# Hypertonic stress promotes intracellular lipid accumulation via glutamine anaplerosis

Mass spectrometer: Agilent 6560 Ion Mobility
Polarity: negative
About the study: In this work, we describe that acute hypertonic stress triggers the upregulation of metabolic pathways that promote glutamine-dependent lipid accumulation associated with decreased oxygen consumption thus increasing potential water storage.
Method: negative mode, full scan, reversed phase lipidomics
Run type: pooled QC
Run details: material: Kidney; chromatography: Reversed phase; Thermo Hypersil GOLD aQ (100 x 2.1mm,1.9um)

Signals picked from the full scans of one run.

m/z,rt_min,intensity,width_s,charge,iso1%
242.989,6.48,9.9e3,56,-,-
427.015,6.48,8.0e3,112,-,-
299.006,6.50,8.5e3,18,-,-
337.002,6.50,8.4e3,7,-,-
325.001,6.50,8.1e3,21,-,-
291.233,6.51,1.9e4,8,-,-
719.564,6.51,1.9e4,8,1,46
692.450,6.51,1.3e4,10,1,41
286.999,6.51,1.0e4,54,-,-
379.009,6.51,8.6e3,101,-,-
411.348,6.53,1.2e4,11,-,-
331.004,6.53,8.0e3,14,-,-
507.022,6.53,7.9e3,128,-,-
501.022,6.53,7.7e3,151,-,-
327.005,6.55,9.0e3,42,-,-
354.302,6.56,1.2e4,8,-,-
269.003,6.56,1.1e4,42,-,-
1044.933,6.56,1.0e4,37,-,-
281.003,6.58,1.0e4,8,-,-
421.013,6.60,8.6e3,55,-,-
435.014,6.61,8.9e3,111,-,-
369.003,6.63,9.3e3,16,-,-
254.987,6.64,8.3e3,16,-,-
299.259,6.68,1.2e4,11,-,-
289.008,6.69,1.1e4,76,-,-
273.011,6.69,1.0e4,53,-,-
650.403,6.69,8.2e3,10,-,-
283.000,6.71,8.9e3,19,-,-
445.317,6.73,1.1e4,9,-,-
303.004,6.74,8.4e3,104,-,-
559.026,6.76,8.7e3,98,-,-
305.006,6.78,8.6e3,13,-,-
231.004,6.78,7.9e3,36,-,-
620.393,6.79,2.3e4,11,1,40
451.016,6.79,8.8e3,129,-,-
264.991,6.79,8.1e3,109,-,-
267.233,6.81,1.1e4,9,-,-
389.010,6.83,8.6e3,75,-,-
244.998,6.83,8.4e3,23,-,-
319.003,6.84,1.2e4,91,-,-
